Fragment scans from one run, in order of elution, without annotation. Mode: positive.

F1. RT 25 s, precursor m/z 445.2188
strong (>30%): 86.0977 132.1013 275.1091
medium (5-30%): 107.0500 137.0598 152.0712 191.0381 209.0514 216.9779 219.0186 277.0016 279.0422 281.0735 399.0797
weak (<5%): 200.0380 234.9940

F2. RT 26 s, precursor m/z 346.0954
strong (>30%): 133.0652 167.0691 182.0927 210.0888
medium (5-30%): 138.0871 154.0600 160.0769 161.0584 168.0707 177.0544 179.0700 181.0862 183.1006 192.0798 193.0840 211.0441 211.0902
weak (<5%): 135.0417 149.0592 151.0743

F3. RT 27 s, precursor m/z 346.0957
strong (>30%): 133.0643 167.0702 182.0924 210.0876
medium (5-30%): 139.0398 139.0740 149.0619 151.0220 154.0616 161.0586 168.0736 177.0568 179.0692 181.0867 192.0793 193.0859 211.0899
weak (<5%): 107.0513 178.0595 191.0699

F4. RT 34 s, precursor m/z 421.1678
strong (>30%): 421.1683
medium (5-30%): 275.1086
weak (<5%): 352.0692

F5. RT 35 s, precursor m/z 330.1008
strong (>30%): 223.0419
medium (5-30%): 151.0209 162.0133 179.0164 191.0707 208.0185 224.0459 225.0380
weak (<5%): 149.0611 167.0697 176.0461 190.0080

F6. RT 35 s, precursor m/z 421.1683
strong (>30%): 421.1678
medium (5-30%): 275.1099

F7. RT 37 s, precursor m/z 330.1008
strong (>30%): 223.0421
medium (5-30%): 151.0206 162.0126 167.0716 176.0483 179.0162 190.0069 191.0697 208.0175 224.0456

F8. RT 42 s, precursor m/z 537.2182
strong (>30%): 269.1131
medium (5-30%): 107.0489 124.0754 140.0690 145.0599 146.0438 163.0713 205.0954 251.1022 252.0860 270.1169

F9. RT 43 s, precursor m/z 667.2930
strong (>30%): 269.1125 622.0291
medium (5-30%): 107.0485 124.0749 145.0606 146.0452 163.0709 205.0977 251.1024 252.0878 270.1185 623.0295

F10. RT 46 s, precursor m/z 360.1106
strong (>30%): 181.0852 193.0848 195.1004 196.1091 224.1034
medium (5-30%): 149.0625 153.0900 161.0578 163.0747 164.0832 165.0900 168.0780 176.0834 182.0890 207.1010 209.0804 225.1073
weak (<5%): 121.0640 175.0760

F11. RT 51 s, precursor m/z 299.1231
strong (>30%): 137.0593
medium (5-30%): 107.0501 109.0641 135.0540 138.0621
weak (<5%): 125.0586

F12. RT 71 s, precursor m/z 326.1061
strong (>30%): 147.0431 237.0568
medium (5-30%): 162.0566 165.0541 176.0364 181.0847 189.0547 190.0646 191.0679 204.0198 205.0844 206.0823 207.0126 207.1012 208.0559 221.1024 222.0459 238.0587

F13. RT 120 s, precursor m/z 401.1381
strong (>30%): 175.0755 176.0827 191.0699 206.0933 207.1001 222.1123 265.1324
medium (5-30%): 177.0901 192.0748 192.1027 205.0873 208.0998 223.1153 237.0576 266.1366
weak (<5%): 181.0859 234.1127

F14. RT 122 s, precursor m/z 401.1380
strong (>30%): 175.0747 176.0823 191.0700 206.0936 207.1003 222.1122 265.1304
medium (5-30%): 177.0889 192.0744 192.1026 205.0866 208.1005 223.1165 237.0590 266.1357
weak (<5%): 163.0735 234.1122

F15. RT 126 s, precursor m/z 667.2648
strong (>30%): 283.1293 622.0293
medium (5-30%): 121.0641 181.0840 237.0570 284.1345 326.1042 385.1447 623.0302
weak (<5%): 122.0683 266.1025

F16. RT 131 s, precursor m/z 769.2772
strong (>30%): 237.0589 326.1071 385.1424
medium (5-30%): 181.0866 225.0540 227.0764 238.0594 264.1214 314.1058 315.1113 327.1060 386.1478 387.1403 407.1246
weak (<5%): 237.0186 622.0192

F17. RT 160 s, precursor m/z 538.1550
strong (>30%): 376.1018 538.1550
medium (5-30%): 358.0891 377.1012 392.0927
weak (<5%): 378.1063

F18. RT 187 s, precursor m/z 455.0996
strong (>30%): 139.0388
medium (5-30%): 140.0396 197.0136 215.0250 227.0251 245.0325 329.0331 347.0454 365.0556
weak (<5%): 123.0415 146.0614 234.0340 243.0410 272.0633 317.0365 348.0480

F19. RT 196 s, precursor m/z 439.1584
strong (>30%): 439.1582
medium (5-30%): 139.0350 293.0997 327.0764
weak (<5%): 275.0775 309.0595

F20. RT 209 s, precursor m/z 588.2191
strong (>30%): 107.0479 146.0603 147.0746 174.0543 192.0656 253.1172
medium (5-30%): 130.0502 139.0382 147.0455 193.0509 254.1216 299.0882 300.0909 318.0974 336.1040 588.2155
weak (<5%): 109.0275 175.0545 207.1130 246.0721 367.1470

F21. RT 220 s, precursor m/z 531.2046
strong (>30%): 531.2057
medium (5-30%): 365.1100 366.1158 369.1571 529.2266

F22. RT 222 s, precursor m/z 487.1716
strong (>30%): 146.0594
medium (5-30%): 147.0633 174.0543 192.0655

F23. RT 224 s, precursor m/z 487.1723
strong (>30%): 146.0600
medium (5-30%): 123.0462 147.0660 174.0557 175.0594 192.0654

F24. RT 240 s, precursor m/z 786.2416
strong (>30%): 193.0496 299.0918 301.0694 313.0701 419.1122
medium (5-30%): 107.0487 119.0500 139.0384 147.0445 153.0546 181.0480 194.0505 257.0799 259.0598 269.0826 271.0961 281.0778 285.0764 300.0953 302.0774 314.0793 420.1130 435.1106 437.1230 633.1711 769.2096 770.2192 771.2271

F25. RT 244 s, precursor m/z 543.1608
strong (>30%): 146.0591 174.0537
medium (5-30%): 109.0283 131.0486 146.0337 162.0542 165.0559 175.0627 177.0602 181.0491 190.0510 192.0629 208.0616 317.1023 347.0525

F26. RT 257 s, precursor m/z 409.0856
strong (>30%): 123.0433 139.0378 181.0496
medium (5-30%): 107.0483 121.0304 135.0475 138.0313 140.0415 151.0414 171.0637 182.0524 257.0442 291.0371 319.0536 347.0429 377.0581
weak (<5%): 124.0533 166.0232 189.0546 215.0184 227.0243 255.0198 313.0370 331.0501 359.0334

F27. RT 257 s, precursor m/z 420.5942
strong (>30%): 181.0488
medium (5-30%): 107.0514 125.0578 171.0622 182.0545 183.0570 233.0283 255.0216 257.0459 291.0363 326.9931 347.0352 359.0398 391.0714

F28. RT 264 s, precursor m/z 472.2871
strong (>30%): 123.0434 139.0387 181.0493
medium (5-30%): 124.0471 151.0375 182.0530 273.0762
weak (<5%): 140.0409

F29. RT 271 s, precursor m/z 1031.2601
strong (>30%): 107.0488 123.0442 127.0397 139.0381 147.0456 151.0384 163.0399 181.0497 231.0647 245.0435 247.0599 271.0594 273.0765 275.0550 285.0757 287.0547 289.0699 381.0973 391.0833 393.0972 407.0759 409.0916 421.0920 425.0858 437.0878 517.1157 561.1415
medium (5-30%): 543.1221

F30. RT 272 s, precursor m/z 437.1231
strong (>30%): 123.0437 139.0378 147.0428
medium (5-30%): 124.0482 140.0408 148.0457 151.0387 181.0491 273.0744
weak (<5%): 274.0784

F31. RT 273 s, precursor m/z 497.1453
strong (>30%): 123.0442 139.0375 165.0539 181.0507
medium (5-30%): 124.0470 131.0483 147.0408 149.0605 151.0406 175.0375 177.0533 191.0343 207.0663 273.0750 331.1011 332.1030 349.1139

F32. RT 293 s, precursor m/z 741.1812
strong (>30%): 271.0598
medium (5-30%): 139.0385 181.0501 272.0633 273.0756 283.0604 409.0906 410.0982 543.1270 603.5379
weak (<5%): 123.0422 147.0436 231.0652 255.0637 287.0553

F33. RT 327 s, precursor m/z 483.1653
strong (>30%): 123.0437 139.0387
medium (5-30%): 124.0472 133.0642 140.0417 151.0386 161.0592 193.0861
weak (<5%): 273.0748

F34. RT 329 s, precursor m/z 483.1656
strong (>30%): 123.0434 139.0389
medium (5-30%): 124.0470 133.0645 140.0400 151.0380 161.0611 193.0844
weak (<5%): 273.0761

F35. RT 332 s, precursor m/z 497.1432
strong (>30%): 181.0495
medium (5-30%): 123.0442 153.0486 165.0549 171.0676 177.0551 182.0542 189.0545 299.0919

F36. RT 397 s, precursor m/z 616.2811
strong (>30%): 283.0184 337.2741
medium (5-30%): 155.0110 176.9919 203.0529 265.0086 338.2761 357.0547 439.2231 457.2336 473.1979 540.0061
weak (<5%): 263.2355 335.0732 440.2233 474.1995

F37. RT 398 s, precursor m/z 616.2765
strong (>30%): 283.0181 337.2734
medium (5-30%): 155.0099 203.0509 263.2358 265.0077 338.2776 377.2611 439.2231 457.2343 473.1982 540.0082
weak (<5%): 176.9919 357.0548 601.2793

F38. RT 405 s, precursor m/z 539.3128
strong (>30%): 146.9810 337.2733 483.2486
medium (5-30%): 86.0973 104.1080 164.9904 184.0712 240.1002 338.2770 484.2544 539.3142
weak (<5%): 123.1173 337.2063 359.2581 371.1797 473.1979

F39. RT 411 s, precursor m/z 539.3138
strong (>30%): 104.1070 483.2484
medium (5-30%): 146.9812 184.0720 337.2042 337.2739 473.1988 484.2507 502.3300 539.3116

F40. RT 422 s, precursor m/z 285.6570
strong (>30%): 104.1080 131.0051 149.0127 172.9513 184.0716 210.9701 216.9751
medium (5-30%): 112.9901 124.9994 136.9284 139.0329 154.9416 162.9459 180.9539 190.9620 198.9648 228.9824 254.9971

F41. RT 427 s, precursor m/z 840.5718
strong (>30%): 485.2634 544.3373
medium (5-30%): 146.9814 339.2904 486.2680 545.3406 546.3427

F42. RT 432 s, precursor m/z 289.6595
strong (>30%): 104.1065 184.0726 214.9405
medium (5-30%): 86.0986 112.9901 118.9223 121.0977 124.9978 131.0012 136.9321 139.0318 149.0140 162.9449 163.0172 172.9508 180.9618 190.9667 198.9676 210.9676 216.9765 228.9763 232.9538 240.1004 252.9521 256.0033 257.0035 270.9709 274.0177

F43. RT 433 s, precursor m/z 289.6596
strong (>30%): 104.1063 131.0004 184.0723 214.9401 228.9782 256.0019
medium (5-30%): 86.0987 112.9885 125.0001 149.0125 154.9421 162.9445 172.9507 180.9593 181.0259 188.9222 190.9620 196.9343 198.9697 210.9688 216.9791 226.0203 232.9468 237.9922 240.1016 240.9495 252.9520 274.0125

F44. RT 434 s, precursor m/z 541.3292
strong (>30%): 104.1071 485.2636
medium (5-30%): 146.9818 184.0730 339.2886 475.2123 486.2672 504.3456 539.3190 541.3278
weak (<5%): 86.0972 340.2922

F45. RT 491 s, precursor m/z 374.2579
strong (>30%): 149.0123 337.2052
medium (5-30%): 95.0874 131.0019 135.1167 167.0218 197.1193 263.2366 319.1942 338.2093 355.2148 356.2187
weak (<5%): 206.1220 223.0495 243.1415 320.2001

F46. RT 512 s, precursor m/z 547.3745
strong (>30%): 545.4037
medium (5-30%): 121.0625

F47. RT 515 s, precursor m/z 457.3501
strong (>30%): 178.0825 457.3506
weak (<5%): 179.0816 399.2799

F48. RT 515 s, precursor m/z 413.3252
strong (>30%): 413.3244
weak (<5%): 337.2026

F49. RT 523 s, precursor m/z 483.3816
strong (>30%): 483.3813
medium (5-30%): 453.3716 454.3746 480.5488 481.5539
weak (<5%): 337.2054 480.3405 481.3257

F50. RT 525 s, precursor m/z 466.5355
strong (>30%): 466.5345
medium (5-30%): 159.0916 188.0701
weak (<5%): 146.0573 170.0621 205.1038 242.2823

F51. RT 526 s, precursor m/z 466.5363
strong (>30%): 466.5352
medium (5-30%): 146.0602 159.0912 188.0702
weak (<5%): 109.1016

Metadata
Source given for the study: food metagenome
MS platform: maXis
Preparation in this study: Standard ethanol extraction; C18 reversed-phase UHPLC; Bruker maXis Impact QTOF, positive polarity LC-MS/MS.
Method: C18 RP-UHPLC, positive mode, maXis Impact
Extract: ethanol
Dataset: GFOP - Food - Plate11 grain nut
Tags: Global FoodOmics, GFOP, food, grain, nut, metabolome
